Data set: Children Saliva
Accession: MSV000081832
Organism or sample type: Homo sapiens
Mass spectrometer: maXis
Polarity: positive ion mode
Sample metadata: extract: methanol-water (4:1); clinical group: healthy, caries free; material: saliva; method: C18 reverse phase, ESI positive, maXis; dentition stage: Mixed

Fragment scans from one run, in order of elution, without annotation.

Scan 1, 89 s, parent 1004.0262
>50%: m/z 943.992
15-50%: m/z 944.999
<15%: m/z 405.828, 896.816, 622.051, 684.958, 712.792, 570.087, 612.681, 722.622, 922.010

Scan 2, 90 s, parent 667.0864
>50%: m/z 622.037
15-50%: m/z 623.039
<15%: m/z 540.025, 353.969, 373.911, 541.013, 332.951, 531.125, 352.956, 351.961, 292.913, 360.052, 622.180, 589.754, 403.800, 621.941, 620.108, 453.780, 456.983, 610.199, 477.990, 490.060

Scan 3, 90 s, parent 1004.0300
>50%: m/z 943.989
15-50%: m/z 945.014, 752.122, 984.954, 759.853, 753.065
<15%: m/z 945.972, 946.046, 581.626, 952.207, 955.149, 228.923, 907.898, 957.986

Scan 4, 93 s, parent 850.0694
>50%: m/z 807.997
15-50%: m/z 675.976, 437.840, 208.146, 234.964
<15%: m/z 753.780, 327.981, 635.927, 299.932, 563.956, 175.990, 727.898, 523.880, 297.931, 478.874, 553.079, 808.999, 452.963, 780.831, 724.744, 654.947, 564.970

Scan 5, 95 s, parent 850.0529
>50%: m/z 808.001
15-50%: m/z 568.630, 850.052, 809.015
<15%: m/z 808.076, 248.902, 675.977, 436.789, 790.140, 423.217, 260.983, 676.975, 490.850, 543.960, 807.930, 481.938, 261.980, 717.931, 842.464, 808.963

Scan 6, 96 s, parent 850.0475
>50%: m/z 808.003, 808.996
15-50%: m/z 850.059, 227.130, 228.117, 443.785, 655.969, 526.948, 695.085, 808.548
<15%: m/z 678.761, 431.944, 627.969, 809.194, 808.818, 334.000

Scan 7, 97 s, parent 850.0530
>50%: m/z 808.001
<15%: m/z 376.899, 809.000, 753.767, 228.903, 319.922, 526.731, 605.359, 494.702, 543.140, 559.944, 675.972, 731.452

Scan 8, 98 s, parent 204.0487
>50%: m/z 204.050, 187.019
15-50%: m/z 174.111, 187.071, 152.029, 114.998
<15%: m/z 188.001, 96.957, 184.970, 181.950, 146.959, 186.954, 188.028, 175.119, 162.950, 197.011

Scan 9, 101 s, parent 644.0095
>50%: m/z 644.008
15-50%: m/z 400.355, 556.934, 486.703
<15%: m/z 342.859, 363.934, 283.903, 449.101, 617.436

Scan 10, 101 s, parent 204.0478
>50%: m/z 204.049
15-50%: m/z 187.026, 184.974
<15%: m/z 186.957, 128.946, 144.913, 158.960, 186.974

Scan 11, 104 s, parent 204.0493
>50%: m/z 204.046
15-50%: m/z 187.021, 186.118
<15%: m/z 186.959, 167.140, 127.968, 166.958, 188.093, 91.052, 103.057, 174.112

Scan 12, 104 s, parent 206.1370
>50%: m/z 206.139
15-50%: m/z 188.123, 184.967, 170.106, 188.027, 174.112
<15%: m/z 186.955

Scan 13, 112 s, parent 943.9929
>50%: m/z 943.987
15-50%: m/z 451.955, 187.983, 829.009
<15%: m/z 497.921, 583.054, 882.865, 918.426, 855.103, 664.128, 755.267, 689.637

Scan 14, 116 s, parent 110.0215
>50%: m/z 102.035, 96.007, 110.019, 97.933

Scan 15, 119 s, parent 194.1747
>50%: m/z 165.091, 178.086
15-50%: m/z 173.988
<15%: m/z 107.048

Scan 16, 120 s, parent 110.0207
>50%: m/z 98.514
15-50%: m/z 98.013, 86.004, 90.005, 99.511
<15%: m/z 101.481

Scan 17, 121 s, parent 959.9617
>50%: m/z 959.965
15-50%: m/z 228.122, 858.763
<15%: m/z 625.859, 911.606, 713.960, 587.108, 520.694, 677.031, 831.645, 903.815, 672.221, 795.443

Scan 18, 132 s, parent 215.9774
>50%: m/z 215.981
<15%: m/z 75.043, 134.004, 174.995, 100.094, 134.885, 187.015, 169.976, 162.009

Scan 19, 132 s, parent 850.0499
>50%: m/z 808.003, 850.049
15-50%: m/z 809.001, 259.943, 607.762, 472.907, 848.415, 443.017, 260.943, 697.943, 809.810, 319.933, 544.946, 253.918
<15%: m/z 226.093, 644.765, 297.931, 442.795, 664.896, 393.801, 756.705, 575.627

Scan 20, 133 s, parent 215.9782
>50%: m/z 215.978
15-50%: m/z 197.966
<15%: m/z 134.007, 111.079, 131.041, 153.978, 106.029

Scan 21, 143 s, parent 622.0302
>50%: m/z 622.030
<15%: m/z 540.006, 413.965, 269.940, 558.027, 393.969, 269.003, 265.953, 464.527, 289.941, 477.989, 329.964, 267.944, 514.928, 581.794, 231.926, 257.914, 373.968, 394.968, 274.927, 210.923, 245.932

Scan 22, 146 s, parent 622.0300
>50%: m/z 622.025
<15%: m/z 289.940, 455.984, 540.008, 393.970, 225.929, 413.962, 224.910, 331.947, 402.057, 352.093, 419.204, 435.978, 329.967, 393.996, 285.956, 596.881, 309.959, 188.957, 254.925, 316.834, 415.986

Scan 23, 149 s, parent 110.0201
>50%: m/z 99.011, 110.021, 90.009, 87.002, 77.998
15-50%: m/z 88.026

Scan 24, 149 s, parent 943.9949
>50%: m/z 943.986
<15%: m/z 281.203, 511.787, 680.328, 817.183, 642.974, 802.680, 742.829, 599.085, 474.841, 495.140, 806.612, 511.843, 770.322, 742.956, 396.858, 419.958, 680.407, 570.660, 577.069, 581.780, 904.958

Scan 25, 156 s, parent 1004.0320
>50%: m/z 944.000
15-50%: m/z 944.991, 618.107, 452.838
<15%: m/z 525.723, 658.133, 832.386, 259.053, 759.975, 508.788, 948.112, 545.651, 846.047, 945.995, 848.605, 958.822, 777.821, 257.880, 946.663, 947.882, 944.335, 803.868

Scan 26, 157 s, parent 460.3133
>50%: m/z 460.312
15-50%: m/z 269.271
<15%: m/z 415.258, 402.016, 184.097, 286.058, 431.130

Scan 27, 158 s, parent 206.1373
>50%: m/z 206.137, 188.127
15-50%: m/z 102.052, 170.123
<15%: m/z 187.059

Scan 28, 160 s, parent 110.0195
>50%: m/z 99.010, 87.004
15-50%: m/z 100.092

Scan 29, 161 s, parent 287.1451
>50%: m/z 195.097, 165.087, 181.083
15-50%: m/z 228.124, 285.358, 115.959, 89.061, 246.058, 226.944, 257.131, 165.123, 171.101, 227.118
<15%: m/z 151.069

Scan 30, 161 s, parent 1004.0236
>50%: m/z 943.998
15-50%: m/z 945.016, 560.680, 944.984
<15%: m/z 619.801, 663.725, 567.806, 798.856, 485.075, 568.936, 636.782, 763.949, 949.357, 469.901, 749.915, 673.971, 905.940, 457.131, 864.626, 614.710, 546.929, 969.349

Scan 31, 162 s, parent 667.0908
>50%: m/z 622.024
15-50%: m/z 623.026, 540.013
<15%: m/z 230.867, 229.116, 323.229, 332.924, 533.564, 622.111, 390.795, 623.255, 393.967, 457.991, 625.037, 311.936, 283.892, 648.414, 579.307

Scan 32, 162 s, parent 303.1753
>50%: m/z 195.098, 165.089
15-50%: m/z 271.148
<15%: m/z 196.104, 199.175, 289.178, 241.138, 215.943, 181.124, 239.127, 262.980, 133.095, 209.105, 213.121, 207.167, 244.211, 166.089, 300.929

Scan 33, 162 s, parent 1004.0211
>50%: m/z 943.992
<15%: m/z 228.116, 979.679, 944.994, 948.627, 713.967, 761.948, 823.134, 950.940, 369.922, 650.061, 945.043, 532.132, 342.924, 613.783, 589.232, 951.038, 706.434, 722.873, 973.525, 970.033

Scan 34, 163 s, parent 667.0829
>50%: m/z 622.026
15-50%: m/z 625.040, 623.030, 349.984
<15%: m/z 226.906, 290.917, 226.889, 337.180, 665.323, 227.939, 311.942, 274.927, 170.998, 361.952, 415.973, 540.006, 365.060, 626.775, 547.781, 560.922, 332.927, 608.960

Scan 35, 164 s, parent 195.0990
>50%: m/z 165.087

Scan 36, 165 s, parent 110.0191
>50%: m/z 98.513
15-50%: m/z 87.006, 89.507
<15%: m/z 91.206, 90.331

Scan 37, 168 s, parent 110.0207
>50%: m/z 98.514, 89.505
15-50%: m/z 99.021, 110.025
<15%: m/z 89.660, 99.313

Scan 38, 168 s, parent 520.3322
>50%: m/z 503.308, 159.117, 245.936, 510.014
15-50%: m/z 504.320, 250.893, 372.976, 480.494, 231.061, 316.763, 452.063, 484.826, 375.984, 360.879, 500.932, 263.131, 358.835, 506.318, 505.911
<15%: m/z 229.202, 274.938

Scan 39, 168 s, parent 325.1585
>50%: m/z 325.162
15-50%: m/z 209.066, 267.270, 124.018, 305.078, 301.074, 139.080
<15%: m/z 283.065, 307.210, 196.892, 243.190, 123.152, 309.139, 285.255, 323.343, 242.261, 242.101

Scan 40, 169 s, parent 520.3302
>50%: m/z 503.308, 520.329
15-50%: m/z 133.084, 131.068
<15%: m/z 177.111, 281.941, 482.194, 507.399, 460.915, 296.030, 437.732, 416.031, 504.311, 508.326, 464.934, 503.132, 505.770

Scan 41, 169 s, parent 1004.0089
>50%: m/z 943.990
15-50%: m/z 248.095, 478.219, 700.308, 634.006, 279.950, 882.210, 944.968, 949.924, 540.936, 861.860, 438.835, 860.767
<15%: m/z 982.539, 686.999, 846.378, 803.149, 946.032, 762.757, 696.913, 800.074

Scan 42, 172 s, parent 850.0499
>50%: m/z 808.006
15-50%: m/z 850.049, 228.121, 755.849, 285.043, 808.993, 447.875, 161.019, 173.080, 810.068, 247.925
<15%: m/z 299.907, 471.953, 281.179, 467.932, 798.233, 719.733, 578.880, 221.943, 391.933, 675.954, 227.923

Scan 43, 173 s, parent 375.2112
>50%: m/z 163.074, 267.131
15-50%: m/z 314.149, 207.094, 343.185, 165.090, 195.095, 177.085, 361.194, 238.104, 166.093, 283.187, 285.133, 228.118, 239.131, 255.129, 268.995, 283.151, 271.161, 237.113, 356.002, 235.109

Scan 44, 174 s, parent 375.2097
>50%: m/z 163.072, 267.128, 343.184, 207.098, 195.099
15-50%: m/z 361.190, 165.087, 177.087, 314.156, 283.161, 285.141, 239.122, 344.183
<15%: m/z 235.108, 311.158, 165.112, 271.160, 313.173, 107.090, 206.070, 164.070, 162.966

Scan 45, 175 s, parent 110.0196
>50%: m/z 110.019, 96.007, 90.010
15-50%: m/z 87.004

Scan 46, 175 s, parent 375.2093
>50%: m/z 267.130, 163.074, 343.185
15-50%: m/z 285.140, 195.098, 165.089, 361.195, 239.123, 177.085, 344.185, 283.152, 268.144, 235.099, 207.099
<15%: m/z 271.151, 237.119, 282.128, 238.106, 311.161, 250.104, 164.073, 286.153

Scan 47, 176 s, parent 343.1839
>50%: m/z 163.072
15-50%: m/z 177.090, 267.138, 165.091, 207.110, 197.077, 237.118, 149.029, 168.103, 272.131, 206.077, 338.251
<15%: m/z 277.143, 282.120, 280.159, 113.060, 195.093, 307.116, 172.955, 263.133, 235.151, 279.124

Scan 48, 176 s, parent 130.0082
>50%: m/z 130.008
15-50%: m/z 106.991

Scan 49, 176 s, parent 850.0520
>50%: m/z 808.002
15-50%: m/z 339.934, 188.131, 808.996, 675.982, 543.962, 248.920, 279.120, 397.187, 609.990, 695.988, 701.747, 342.022, 265.940, 344.061, 593.357, 788.981
<15%: m/z 553.938, 644.928, 809.996, 708.751, 584.982

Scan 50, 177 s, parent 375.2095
>50%: m/z 267.131, 343.183, 163.073
15-50%: m/z 285.142, 207.099, 361.195, 283.149, 239.129, 314.156, 177.090, 165.088, 311.158
<15%: m/z 195.098, 344.186, 237.119, 268.131, 235.103, 208.097, 238.104, 282.138, 267.167, 279.136

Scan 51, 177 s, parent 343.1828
>50%: m/z 163.073, 267.136, 239.123, 165.090
15-50%: m/z 195.098, 283.141, 207.098, 177.077, 311.154, 279.131
<15%: m/z 285.154, 223.098, 192.096, 176.979, 178.088, 238.101, 151.072, 313.151, 195.131, 208.097, 285.999, 302.964

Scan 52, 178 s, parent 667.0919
>50%: m/z 622.025
15-50%: m/z 290.947, 623.035
<15%: m/z 232.082, 477.008, 269.934, 355.019, 621.970, 636.719, 310.000, 573.266, 329.947, 540.878, 603.206, 572.917, 539.988, 649.398, 411.967, 400.061, 629.762, 247.921, 478.991

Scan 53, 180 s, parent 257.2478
>50%: m/z 257.247
15-50%: m/z 107.054, 117.091, 187.172, 140.071, 234.103, 183.177
<15%: m/z 201.924

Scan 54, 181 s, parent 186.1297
>50%: m/z 163.112, 158.016, 169.133, 181.979
15-50%: m/z 181.103, 143.958
<15%: m/z 161.998, 107.056

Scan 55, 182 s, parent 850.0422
>50%: m/z 808.001
15-50%: m/z 541.201, 573.883, 365.727, 809.073, 799.771, 279.111, 563.960
<15%: m/z 469.971, 425.244, 521.958, 808.057, 736.690, 809.003, 278.973, 761.853, 248.920, 416.872, 807.919, 672.134, 480.977, 746.729

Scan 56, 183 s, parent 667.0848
>50%: m/z 622.031
<15%: m/z 400.903, 270.980, 285.131, 622.101, 190.085, 660.834, 168.065, 414.224, 265.941, 504.166, 491.076, 569.899, 623.038, 613.837, 554.169, 387.103, 623.390, 547.843, 335.245, 623.470, 558.021

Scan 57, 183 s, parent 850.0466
>50%: m/z 807.993
15-50%: m/z 809.007, 809.097, 693.987, 809.063, 323.971, 348.968, 808.108, 770.515, 208.099, 227.924, 596.416
<15%: m/z 611.722, 675.976, 503.845, 445.730, 716.711, 281.836, 644.810, 750.028, 655.964, 430.793

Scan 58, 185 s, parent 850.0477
>50%: m/z 808.002
15-50%: m/z 850.051, 816.307, 789.950
<15%: m/z 543.964, 583.964, 714.951, 409.910, 359.930, 450.776, 523.947, 245.933, 600.887, 750.992, 808.066, 809.009, 285.096, 589.894, 802.049, 712.098, 661.664, 461.425

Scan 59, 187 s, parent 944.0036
>50%: m/z 590.025, 851.062, 503.605, 583.744, 822.426, 878.452, 458.767, 427.196
15-50%: m/z 836.031, 898.042, 741.146, 859.971, 766.785, 266.090, 610.908, 611.536, 398.082, 741.923, 747.796, 810.693

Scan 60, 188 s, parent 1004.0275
>50%: m/z 943.986
15-50%: m/z 946.009, 726.562, 621.247, 409.153, 781.873, 944.972, 562.092, 730.401, 957.983
<15%: m/z 839.571, 427.208, 777.115, 820.013, 588.985, 867.928, 361.972, 781.825
